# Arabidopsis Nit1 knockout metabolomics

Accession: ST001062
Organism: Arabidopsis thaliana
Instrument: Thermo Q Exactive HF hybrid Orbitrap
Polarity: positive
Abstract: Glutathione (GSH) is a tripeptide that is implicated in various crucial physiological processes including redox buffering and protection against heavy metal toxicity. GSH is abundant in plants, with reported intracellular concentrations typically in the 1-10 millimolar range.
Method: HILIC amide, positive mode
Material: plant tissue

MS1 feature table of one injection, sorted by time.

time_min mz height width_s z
8.11 429.133 7.8e6 3 1
8.11 499.196 2.4e6 2 -
8.11 375.177 1.3e6 3 -
8.12 287.070 9.7e6 3 1
8.12 303.167 8.6e6 3 1
8.12 189.124 6.0e6 4 1
8.12 404.177 5.7e6 4 1
8.12 230.198 4.5e6 3 1
8.12 545.238 3.5e6 2 1
8.12 112.087 3.4e6 6 -
8.12 435.188 2.3e6 3 1
8.12 194.154 1.3e6 48 -
8.13 70.065 1.1e7 3 1
8.13 129.102 6.0e6 3 -
8.13 176.105 4.9e6 4 -
8.13 84.045 3.8e6 7 -
8.13 213.064 3.1e6 4 -
8.13 197.090 2.6e6 3 -
8.13 265.122 2.5e6 6 -
8.13 200.176 2.3e6 3 -
8.13 158.081 2.2e6 4 -
8.13 414.161 1.9e6 2 -
8.13 272.161 1.7e6 3 -
8.13 157.097 1.4e6 4 -
8.13 133.061 1.4e6 6 -
8.14 217.119 4.3e6 4 1
8.14 510.220 1.4e6 2 -
8.14 272.234 1.2e6 2 -
8.15 177.087 7.3e6 4 -
8.15 357.214 5.9e6 5 1
8.15 162.095 3.6e6 3 -
8.15 382.201 2.9e6 2 -
8.15 306.149 2.8e6 4 -
8.15 312.148 1.9e6 5 -
8.15 278.106 1.5e6 2 -
8.15 494.187 1.5e6 2 -
8.15 315.123 1.4e6 5 -
8.15 164.071 4.3e6 3 1
8.15 329.135 1.3e6 3 -
8.15 223.091 1.2e6 3 -
8.16 419.145 1.4e6 2 -
8.17 187.108 6.7e6 4 -
8.17 369.214 2.4e6 4 1
8.17 306.049 1.4e6 3 -
8.17 173.092 9.1e6 3 1
8.17 219.098 6.1e6 6 1
8.17 229.130 2.2e6 3 1
8.17 118.065 1.9e6 50 -
8.19 278.124 5.8e6 6 1
8.19 184.072 5.6e6 3 1
8.19 244.095 4.5e6 3 1
8.19 286.092 3.9e6 4 1
8.19 319.096 2.9e6 3 1
8.19 239.059 2.9e6 4 1
8.19 204.087 2.2e6 5 1
8.19 349.172 2.0e6 5 1
8.19 259.093 1.8e6 5 1
8.19 241.082 1.6e6 4 -
8.19 245.006 1.5e6 2 -
8.19 189.040 1.4e6 3 -
8.19 326.109 1.3e6 3 -
8.20 277.103 4.4e6 3 -
8.20 222.098 4.4e6 5 1
8.20 343.198 2.1e6 6 1
8.20 252.108 1.9e6 4 1
8.20 88.076 1.1e7 5 -
8.20 446.133 1.6e6 2 1
8.20 467.063 1.4e6 2 -
8.22 135.085 6.3e6 3 1
8.22 247.129 4.4e6 2 1
8.22 261.109 2.4e6 3 -
8.22 510.220 2.3e6 3 1
8.22 71.049 1.3e6 3 -
8.22 432.246 1.2e6 3 -
8.22 116.071 7.8e6 6 -
8.23 125.043 3.9e6 1 -
8.23 502.263 2.7e6 3 1
8.24 314.110 8.9e6 6 1
8.24 527.167 1.7e6 3 1
8.24 73.029 1.9e6 2 -
8.25 88.076 9.6e6 5 -
8.26 90.055 1.2e7 2 -
8.26 245.161 8.2e6 5 1
8.26 64.019 7.9e6 5 -
8.26 64.020 4.9e6 5 -
8.26 462.107 1.5e6 3 -
8.26 130.098 1.5e6 38 -
8.27 331.150 5.7e6 3 1
8.27 170.165 5.7e6 3 1
8.27 388.135 5.7e6 3 1
8.27 102.055 5.5e6 4 -
8.27 214.084 3.2e6 5 1
8.27 141.001 1.8e6 33 -
8.27 416.141 1.6e6 3 -
8.27 261.091 1.3e6 3 -
8.28 100.076 7.1e6 8 -
8.28 289.122 2.2e6 2 1
8.28 258.110 2.0e6 4 -
8.28 125.071 1.8e6 4 -
8.28 207.080 1.4e6 3 -
